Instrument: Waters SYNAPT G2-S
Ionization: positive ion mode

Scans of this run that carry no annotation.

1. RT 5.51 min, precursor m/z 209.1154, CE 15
117.0795 24
120.0853 60
122.9547 24
124.9873 63
138.9640 36
143.0736 96
149.9093 100
150.9086 78
150.9393 37
167.9155 36
173.1354 60
181.0634 65
183.1190 34
194.9089 31

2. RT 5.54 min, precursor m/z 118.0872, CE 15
104.0638 100
118.0868 83

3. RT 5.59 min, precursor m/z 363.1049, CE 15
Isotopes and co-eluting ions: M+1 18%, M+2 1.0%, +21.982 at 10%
128.0646 16
147.9849 14
148.9882 16
159.1190 100
160.1213 14
181.0538 17
188.0139 15
192.1263 14
221.0363 14
224.0141 14
240.1126 18
301.1237 16
303.7789 16
319.1275 15

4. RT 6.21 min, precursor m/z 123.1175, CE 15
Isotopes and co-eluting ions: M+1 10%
107.9192 100

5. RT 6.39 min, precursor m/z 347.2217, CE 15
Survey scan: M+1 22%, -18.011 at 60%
105.0702 48
107.0860 41
131.0851 35
143.0874 29
149.1321 35
157.1020 33
161.0948 46
169.1027 31
183.1169 41
187.1130 77
225.1678 37
311.2035 60
329.2088 51
347.2179 100

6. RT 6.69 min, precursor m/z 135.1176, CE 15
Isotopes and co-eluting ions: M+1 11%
110.5815 100

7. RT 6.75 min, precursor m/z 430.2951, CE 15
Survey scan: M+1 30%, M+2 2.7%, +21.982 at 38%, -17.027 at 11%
129.0707 80
145.1066 53
173.0973 45
189.1653 83
194.1566 61
199.0158 38
201.1649 100
213.1637 45
253.1800 87
255.1350 66
255.2120 40
269.1874 40
295.1244 44
347.1912 39

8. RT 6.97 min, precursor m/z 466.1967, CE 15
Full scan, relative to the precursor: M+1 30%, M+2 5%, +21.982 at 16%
142.0760 10
165.0898 10
199.0224 11
199.1464 14
240.1858 9
263.1247 10
272.1669 11
291.1209 100
292.1245 9
293.2039 20
319.2456 11
329.8933 12
434.2592 9
448.2565 21

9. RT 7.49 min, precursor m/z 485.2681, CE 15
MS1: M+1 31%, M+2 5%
103.0376 7
161.1376 7
162.1134 100
163.1182 6
199.0197 25
205.9978 9
271.0142 7
309.2433 18
311.2589 13
355.2246 7
375.0436 6
426.1938 26
427.1912 7
485.2666 8

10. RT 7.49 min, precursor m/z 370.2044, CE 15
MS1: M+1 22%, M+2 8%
105.0697 63
130.0683 76
131.0621 74
131.0846 100
141.0694 59
154.0782 70
189.0232 63
194.0943 80
265.0734 93
287.2385 57
297.1841 61
310.1801 57
325.2099 65
337.7047 80

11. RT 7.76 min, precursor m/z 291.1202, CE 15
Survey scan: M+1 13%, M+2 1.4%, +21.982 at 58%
104.0620 59
123.0786 54
142.0804 52
147.0833 100
157.1018 87
176.0972 76
181.0965 74
191.1059 80
210.0923 48
225.0451 50
251.1636 85
262.1715 61
275.1769 70
282.7969 50

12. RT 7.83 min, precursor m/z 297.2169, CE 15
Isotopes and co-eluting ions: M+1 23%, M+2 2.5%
127.8692 58
131.0873 40
136.1116 80
139.0054 35
140.1469 80
141.8649 59
145.1032 48
156.1391 100
176.8584 56
185.1025 48
213.1308 39
238.9298 35
269.2186 36
269.2257 38

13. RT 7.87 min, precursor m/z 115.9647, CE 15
100.8072 100
111.5666 58

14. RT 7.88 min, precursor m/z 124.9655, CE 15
124.0868 100

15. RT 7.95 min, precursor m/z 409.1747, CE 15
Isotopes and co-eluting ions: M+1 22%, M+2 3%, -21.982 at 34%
142.9414 58
143.0907 63
186.7760 50
195.0706 40
241.1555 42
304.2904 46
311.1224 94
353.3467 87
359.9263 58
364.2472 46
376.2276 42
401.0471 100
406.7675 71
409.1753 40

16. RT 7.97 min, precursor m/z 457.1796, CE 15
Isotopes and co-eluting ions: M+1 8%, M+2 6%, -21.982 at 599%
104.9935 43
117.8998 29
128.1206 100
166.0941 39
218.0595 36
230.1586 34
253.1970 57
262.1226 47
278.8053 40
281.1513 95
282.1544 43
291.2141 48
332.2039 34
402.9519 36

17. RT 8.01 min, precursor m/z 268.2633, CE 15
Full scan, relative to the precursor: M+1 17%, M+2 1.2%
103.0553 8
148.0771 10
182.1026 10
196.8913 10
202.0980 9
204.0915 7
211.8190 7
212.2072 11
213.1441 10
227.0664 20
229.8703 7
254.1100 7
262.2619 11
268.2620 100

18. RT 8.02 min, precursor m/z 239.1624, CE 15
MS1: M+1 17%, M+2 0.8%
114.9844 65
135.9814 100
152.9153 45

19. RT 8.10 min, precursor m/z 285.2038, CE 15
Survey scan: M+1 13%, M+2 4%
105.0697 74
138.8526 85
155.0839 67
156.0813 38
159.1189 29
184.0345 34
202.0858 71
210.8756 38
215.8912 100
217.8849 46
241.2406 71
256.1447 31
269.1838 33
270.1469 77

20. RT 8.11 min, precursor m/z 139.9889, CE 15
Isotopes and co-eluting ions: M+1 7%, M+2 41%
114.8205 100
114.8873 67

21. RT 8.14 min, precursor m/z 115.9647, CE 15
103.9793 100

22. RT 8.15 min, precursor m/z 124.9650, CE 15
110.0400 100

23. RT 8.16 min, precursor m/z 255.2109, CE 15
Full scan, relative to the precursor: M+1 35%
100.0688 68
100.1136 67
103.0427 74
105.0676 55
124.0772 73
130.0739 61
150.9202 53
153.8674 71
157.0747 67
157.8710 58
174.9008 100
182.1020 97
184.0434 81
188.1536 55

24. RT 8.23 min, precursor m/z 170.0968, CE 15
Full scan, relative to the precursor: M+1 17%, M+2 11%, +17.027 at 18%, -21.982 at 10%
117.0608 62
133.0641 42
152.0634 100
153.0749 51
158.1003 35

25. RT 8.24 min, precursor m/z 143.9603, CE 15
102.0584 100

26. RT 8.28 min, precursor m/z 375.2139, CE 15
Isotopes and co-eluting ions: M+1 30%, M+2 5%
126.1275 48
163.0361 100
212.2679 55
251.0747 52
276.3331 62
291.3654 88
294.8908 76
297.2073 90
298.0495 60
307.1764 50
321.0789 71
335.0875 79
339.6627 62
362.0204 69

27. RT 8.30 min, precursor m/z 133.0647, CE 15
117.9596 100

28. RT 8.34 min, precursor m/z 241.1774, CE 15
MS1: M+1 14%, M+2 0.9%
119.0865 78
124.0769 92
126.8667 64
142.0759 92
199.1144 53
199.1201 75
200.0955 76
213.0647 100

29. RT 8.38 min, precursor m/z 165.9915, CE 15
150.0277 100

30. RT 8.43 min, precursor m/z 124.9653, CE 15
102.0465 100

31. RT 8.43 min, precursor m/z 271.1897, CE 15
125.0728 62
132.0550 100
148.1151 33
159.0796 53
168.0778 42
169.0648 42
174.0919 42
183.0956 53
194.0854 42
220.1256 47
226.0985 49
243.1785 58

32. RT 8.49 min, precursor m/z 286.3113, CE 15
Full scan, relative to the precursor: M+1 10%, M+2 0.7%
114.9689 80
128.0622 68
131.0727 43
134.9717 71
151.1246 66
176.8594 100
176.8792 71
183.1183 60
184.8860 46
202.0347 43
203.8620 51
215.1432 85
217.8883 49
268.2943 66

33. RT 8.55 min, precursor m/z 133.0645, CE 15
117.9563 100
122.9294 88
126.9623 94
133.0641 100

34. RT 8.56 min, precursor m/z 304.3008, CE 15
121.0228 43
143.0819 43
149.0247 23
169.0824 37
176.1416 24
185.0824 57
186.1006 37
189.1120 28
207.9946 23
269.2330 20
278.2126 17
304.2996 100

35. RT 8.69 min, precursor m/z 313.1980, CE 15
108.0442 42
127.8868 53
157.0742 91
164.0303 100
188.0045 42
189.0068 35
189.1121 34
189.1180 61
285.0768 44

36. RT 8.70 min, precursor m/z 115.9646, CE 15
116.0574 100

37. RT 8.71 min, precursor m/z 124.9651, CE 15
108.2525 100

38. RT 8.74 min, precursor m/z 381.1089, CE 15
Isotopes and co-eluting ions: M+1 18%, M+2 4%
121.0998 42
153.0509 44
157.9574 52
192.0833 75
214.7778 100
253.1606 42
262.0377 40
266.1005 46
288.1441 83
312.9369 54
322.7634 40
327.1389 56
338.0611 56
341.2151 69

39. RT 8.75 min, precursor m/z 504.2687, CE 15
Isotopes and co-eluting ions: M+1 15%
165.1647 100
174.1032 40
218.0972 30
224.0221 32
299.1228 37
306.1694 37
329.3025 33
376.8428 38
400.9770 32
412.9601 54
425.0330 41
445.1736 48
472.5397 57
504.2672 75

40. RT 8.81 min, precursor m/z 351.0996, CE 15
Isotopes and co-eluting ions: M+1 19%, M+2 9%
109.1043 58
120.8870 91
123.0436 79
136.9918 82
169.0191 65
195.8980 100
228.1326 59
236.0880 68
249.1927 82
305.7491 74
311.1253 65
313.0684 62
317.2040 76
317.9600 85

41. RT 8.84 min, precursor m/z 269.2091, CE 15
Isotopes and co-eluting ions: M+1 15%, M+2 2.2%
103.0528 37
112.9546 56
123.0797 44
142.0675 37
154.0774 100
156.0290 41
175.0184 61
185.9449 49
213.1298 39
229.9099 37
256.1785 39
265.0926 83

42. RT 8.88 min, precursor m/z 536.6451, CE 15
148.0694 7
179.8374 10
323.1845 9
324.8352 5
358.7957 8
360.7510 7
377.1353 6
426.2195 7
427.0362 8
491.2474 6
492.9418 12
515.3354 6
533.3853 6
536.6443 100

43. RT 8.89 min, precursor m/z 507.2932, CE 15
180.9224 8
216.9131 12
241.7431 7
332.1995 11
333.1445 7
340.7759 8
368.7289 7
399.3053 13
436.0499 12
444.1540 7
444.2121 7
473.2748 9
501.1116 9
507.2915 100

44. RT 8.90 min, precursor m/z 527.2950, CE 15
112.9592 51
121.0622 52
191.1450 45
241.9156 50
266.9439 52
319.1963 64
428.2292 47
434.4644 100
438.1363 36
442.2885 71
449.8438 48
465.2410 36
487.9697 43
507.9596 40

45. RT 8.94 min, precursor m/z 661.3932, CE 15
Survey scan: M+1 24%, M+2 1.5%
381.2296 1
419.2190 2
420.0958 1
425.1158 2
432.7011 1
435.0784 1
552.3101 2
553.4848 1
579.2052 1
618.3663 2
622.1513 1
632.4456 2
645.2296 2
661.3948 100

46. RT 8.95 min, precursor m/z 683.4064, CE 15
140.0677 10
196.1687 7
213.1092 5
341.0169 4
341.0245 4
351.9111 5
443.2568 4
488.5299 6
507.7748 6
575.5927 5
592.7700 5
593.1080 5
613.3281 5
683.4071 100

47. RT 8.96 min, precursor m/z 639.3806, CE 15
238.0095 2
345.7068 2
390.1606 3
406.7270 2
415.9133 2
437.9717 2
550.7219 3
561.4260 2
562.3151 3
576.3157 2
577.3160 5
589.9222 6
612.9095 2
639.3781 100

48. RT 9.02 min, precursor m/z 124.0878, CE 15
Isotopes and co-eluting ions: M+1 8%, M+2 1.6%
123.1588 100

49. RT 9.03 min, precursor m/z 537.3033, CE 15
141.0495 54
216.8417 67
246.1603 95
336.1428 59
341.1344 51
363.7710 100
451.2340 56
471.9954 64
476.3041 59
493.3301 69
499.5228 95
506.2277 49
509.7993 49
537.3057 64

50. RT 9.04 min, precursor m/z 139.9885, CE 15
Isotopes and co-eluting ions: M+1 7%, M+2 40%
100.9572 100
123.1466 71
128.0624 89

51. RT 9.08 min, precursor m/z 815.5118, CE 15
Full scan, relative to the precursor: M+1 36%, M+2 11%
285.8265 1
333.7304 1
464.2563 1
483.7309 1
530.3019 1
560.4904 1
592.7831 1
679.1389 1
711.6912 1
729.3937 1
730.4044 1
767.7403 1
767.9733 1
815.5129 100

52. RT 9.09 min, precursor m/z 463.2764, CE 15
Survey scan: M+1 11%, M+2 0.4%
171.0479 23
182.8946 98
202.1551 17
226.2168 19
227.2007 17
317.2309 19
349.7740 26
360.8061 25
379.2247 22
425.1685 20
449.9475 21
460.1213 23
461.0973 26
463.2814 100

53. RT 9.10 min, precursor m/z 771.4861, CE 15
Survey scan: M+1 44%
424.7677 1
451.1089 1
560.4275 1
685.3804 1
734.0238 1
742.6774 1
771.4857 100

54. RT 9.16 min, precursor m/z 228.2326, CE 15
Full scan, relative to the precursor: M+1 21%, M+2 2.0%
119.0745 57
142.0524 54
142.0879 49
143.8450 92
148.0927 59
152.0639 43
159.1133 100
160.0879 95
189.1260 46
189.1526 38
210.1461 54

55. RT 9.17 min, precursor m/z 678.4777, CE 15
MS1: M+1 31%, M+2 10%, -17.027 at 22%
154.0377 66
166.9497 62
194.1951 57
220.1828 62
346.2029 68
352.2844 60
397.2892 100
431.9259 77
487.2837 60
511.3546 60
531.3142 77
541.8707 53
547.2764 64
570.0347 62

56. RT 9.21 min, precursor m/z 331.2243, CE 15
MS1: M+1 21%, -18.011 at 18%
116.9378 63
122.8652 50
132.0712 43
137.0849 38
165.0230 63
168.0922 45
188.1118 86
189.0887 43
212.1881 57
258.1521 95
261.1655 38
274.2371 52
301.1491 43
331.2215 100

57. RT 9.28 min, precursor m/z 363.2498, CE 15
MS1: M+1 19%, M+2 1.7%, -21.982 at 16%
102.9677 26
133.0750 28
144.1019 65
204.9364 100
225.1139 29
227.0482 32
227.1760 37
235.1020 26
242.1120 45
253.1704 29
295.9498 49
305.1386 42
322.0565 29
323.1914 35

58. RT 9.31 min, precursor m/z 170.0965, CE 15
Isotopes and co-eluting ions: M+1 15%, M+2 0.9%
107.0612 16
146.0710 20
151.0576 12
153.0658 33
167.0723 13
168.0806 33
170.0941 100

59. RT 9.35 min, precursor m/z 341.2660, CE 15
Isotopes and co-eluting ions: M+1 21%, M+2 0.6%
126.0557 6
145.0666 8
166.0800 3
169.9630 5
173.0220 3
200.8586 3
218.8067 4
244.0834 6
254.1346 5
267.0674 3
282.2649 3
306.2886 4
330.3184 4
341.2661 100

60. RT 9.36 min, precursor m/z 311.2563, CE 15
131.0710 18
142.9368 49
145.0399 26
147.0791 20
153.9102 20
178.9436 49
181.1019 22
189.1361 25
197.0798 25
257.1502 20
266.1714 22
295.1722 20
296.1193 27
311.2561 100
